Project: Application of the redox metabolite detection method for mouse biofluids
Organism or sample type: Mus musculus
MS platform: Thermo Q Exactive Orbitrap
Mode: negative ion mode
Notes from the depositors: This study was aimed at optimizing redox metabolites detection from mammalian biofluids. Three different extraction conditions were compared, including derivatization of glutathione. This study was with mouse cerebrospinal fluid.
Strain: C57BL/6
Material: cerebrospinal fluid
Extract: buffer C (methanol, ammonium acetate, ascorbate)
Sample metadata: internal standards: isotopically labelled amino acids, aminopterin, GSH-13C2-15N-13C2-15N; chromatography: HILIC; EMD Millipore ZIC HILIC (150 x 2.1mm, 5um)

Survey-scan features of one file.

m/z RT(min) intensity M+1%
95.981 1.74 1.4e5 -
426.862 1.76 2.7e4 -
167.058 1.76 2.4e4 -
221.183 1.76 2.1e4 -
105.056 1.76 2.0e4 -
283.257 1.79 4.9e4 -
255.246 1.79 3.3e4 -
267.145 1.79 2.9e4 -
101.061 1.81 1.6e5 -
129.093 1.81 1.4e5 -
122.968 1.84 1.0e5 -
309.175 1.84 6.5e4 -
435.959 1.84 5.5e4 -
311.100 1.84 3.1e4 -
96.010 1.84 2.7e4 -
197.959 1.84 2.3e4 -
285.272 1.84 2.2e4 -
100.986 1.86 2.0e5 -
135.030 1.86 1.7e5 -
95.980 1.86 1.6e5 -
140.979 1.86 1.0e5 -
116.929 1.86 5.3e4 -
297.245 1.86 3.7e4 -
293.144 1.86 2.2e4 -
77.970 1.86 2.0e4 -
115.040 1.89 1.0e5 -
94.978 1.89 8.4e4 -
313.080 1.89 6.3e4 19
280.954 1.89 5.5e4 -
298.962 1.89 4.0e4 -
241.058 1.89 2.4e4 -
251.097 1.89 2.3e4 -
437.242 1.91 9.8e4 24
96.978 1.91 9.7e4 -
88.041 1.91 6.2e4 -
94.984 1.91 4.6e4 -
150.002 1.91 3.5e4 -
269.213 1.91 3.1e4 -
223.077 1.91 2.1e4 -
151.077 1.91 2.1e4 -
